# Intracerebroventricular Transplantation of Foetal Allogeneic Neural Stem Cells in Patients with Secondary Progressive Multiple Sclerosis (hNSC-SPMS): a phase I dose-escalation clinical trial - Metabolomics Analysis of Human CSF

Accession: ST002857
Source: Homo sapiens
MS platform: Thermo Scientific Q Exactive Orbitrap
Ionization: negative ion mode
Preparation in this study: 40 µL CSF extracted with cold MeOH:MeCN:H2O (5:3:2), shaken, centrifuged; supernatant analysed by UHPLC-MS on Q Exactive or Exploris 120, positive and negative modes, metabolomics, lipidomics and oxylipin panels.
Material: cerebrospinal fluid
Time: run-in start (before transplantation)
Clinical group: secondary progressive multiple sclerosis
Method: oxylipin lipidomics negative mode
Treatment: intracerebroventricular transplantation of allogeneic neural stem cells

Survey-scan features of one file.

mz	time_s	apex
225.0073	112	1.8e5
131.0353	112	1.7e5
159.0667	112	1.5e5
145.0511	112	1.5e5
157.0511	112	1.3e5
171.0668	112	1.3e5
203.0933	112	1.2e5
147.0666	112	1.2e5
176.0822	112	1.2e5
190.0980	112	1.1e5
118.0398	112	1.0e5
215.0929	112	7.9e4
186.0778	112	6.5e4
185.0818	112	6.3e4
156.0558	112	5.7e4
161.0824	112	5.2e4
198.0779	112	4.8e4
230.1044	112	4.6e4
183.0667	112	4.2e4
232.1201	112	3.6e4
218.1043	112	3.5e4
242.1045	112	3.4e4
129.0447	112	3.0e4
214.0732	112	3.0e4
197.0816	112	2.8e4
286.1311	112	2.8e4
160.0871	112	2.6e4
199.0617	112	2.5e4
237.1356	112	2.2e4
246.1248	112	2.1e4
229.1091	112	8.3e4
148.9178	112	4.0e4
204.0886	112	3.1e4
175.8608	112	2.5e4
136.9312	112	2.2e4
103.0135	112	2.2e4
270.1361	112	2.1e4
125.0709	113	2.1e5
147.9202	113	8.2e4
193.1089	113	4.6e4
287.1508	113	2.3e4
164.0821	113	1.8e5
176.0921	113	4.4e4
245.1041	113	4.3e4
255.0875	113	3.8e4
200.0935	113	3.4e4
117.0446	113	2.8e4
262.1310	113	2.4e4
290.9401	113	2.0e4
191.0932	114	1.2e5
118.9256	114	9.1e4
119.0603	114	5.7e4
204.1138	114	5.5e4
231.1248	114	4.6e4
147.9566	114	3.8e4
209.8222	114	2.0e4
250.1559	114	2.0e4
117.9274	114	3.1e5
193.9261	114	1.2e5
219.1248	114	3.9e4
132.9223	114	7.2e4
192.1137	114	4.6e4
154.0976	115	4.2e4
289.1669	115	1.9e4
323.8845	115	2.7e4
280.9895	115	2.3e4
149.9359	116	1.3e5
114.9328	116	9.5e4
397.8888	116	2.7e4
223.3749	116	2.0e4
174.8864	116	2.0e4
243.0180	116	6.0e4
157.0860	116	1.8e5
144.9224	116	4.6e4
225.0737	116	3.5e4
263.1516	116	2.5e4
127.0752	116	2.0e4
192.9282	117	9.0e4
116.9199	117	3.2e4
322.8867	117	2.0e4
328.9039	117	3.0e4
335.9164	117	2.1e4
200.1287	117	2.0e4
216.8534	118	4.2e4
273.0982	118	4.0e4
209.0787	118	2.5e4
122.8929	118	2.1e4
114.0741	120	2.3e4
236.9120	120	2.4e4
141.0546	120	2.3e4
260.9162	120	2.2e4
155.1068	121	4.4e4
199.0971	121	5.5e4
345.1556	122	2.1e4
154.9951	122	2.2e4
257.9135	122	2.2e4
228.9420	122	1.9e4
288.0892	123	2.5e4
118.9255	123	7.4e4
224.0927	123	2.9e4
389.0917	124	1.9e4
165.0185	124	5.0e4
255.0870	124	2.0e4
297.1343	124	4.5e4
343.1400	124	4.5e4
226.9660	125	2.1e4
173.0812	126	8.9e4
396.8911	126	1.9e4
223.3757	126	2.5e4
249.9781	127	1.1e5
117.0591	127	2.4e4
171.9460	127	2.1e4
229.0688	127	1.9e4
285.1345	128	3.5e4
121.0283	128	1.1e5
315.1451	128	3.0e4
127.0389	129	3.7e4
335.8885	129	2.3e4
253.0150	129	6.9e4
227.0923	129	5.4e4
359.9459	129	4.6e4
261.1355	129	4.3e4
595.1213	129	2.8e4
279.0307	129	2.3e4
403.9382	129	2.1e4
441.9592	129	2.1e4
264.9658	130	3.1e5
255.0106	130	2.3e5
281.0100	130	1.3e5
431.9614	130	1.1e5
307.9477	130	1.0e5
220.9755	130	1.0e5
310.9312	130	9.6e4
382.0053	130	9.3e4
243.1237	130	8.6e4
247.9632	130	8.1e4
451.9881	130	7.8e4
267.9640	130	7.6e4
223.9737	130	7.1e4
227.0154	130	6.5e4
254.9367	130	5.8e4
278.9943	130	5.4e4
308.9304	130	5.3e4
249.0321	130	5.2e4
355.0471	130	5.2e4
307.9319	130	5.2e4
419.9773	130	5.0e4
241.1083	130	4.9e4
375.0532	130	4.8e4
304.9326	130	4.6e4
407.9841	130	4.1e4
265.9652	130	3.7e4
255.1240	130	3.1e4
306.9307	130	2.8e4
326.9255	130	2.7e4
312.9343	130	2.6e4
421.9741	130	2.4e4
381.0261	130	2.3e4
256.0097	130	2.1e4
262.9702	130	2.1e4
378.9186	130	1.9e4
266.9623	130	1.9e4
211.0459	130	1.9e5
355.9873	130	6.5e4
271.1190	130	3.3e4
229.0112	130	2.7e4
349.9171	130	2.3e4
233.0154	130	2.0e4
263.0086	130	2.0e4
315.9291	130	2.0e4
305.9690	130	1.9e4
307.9842	130	1.0e5
225.1129	130	3.2e4
321.9998	130	2.8e4
499.9492	130	2.7e4
289.9059	130	2.6e4
272.9736	130	2.4e4
256.9333	130	2.1e4
168.0657	130	1.9e4
218.9820	131	2.1e5
299.9346	131	1.1e5
118.9256	131	7.7e4
541.2657	131	7.2e4
281.9684	131	6.4e4
301.9316	131	4.4e4
311.9604	131	3.3e4
171.0192	131	3.3e4
377.9507	131	2.2e4
301.1294	131	1.9e4
310.9630	131	5.3e4
204.9660	131	2.2e4
307.9681	132	3.1e4
151.0391	132	2.3e4
357.1556	132	1.9e4
168.9885	132	2.4e4
407.2076	132	4.9e4
422.0707	132	2.7e4
185.0996	132	2.5e4
269.1396	133	2.8e4
348.0335	133	2.8e4
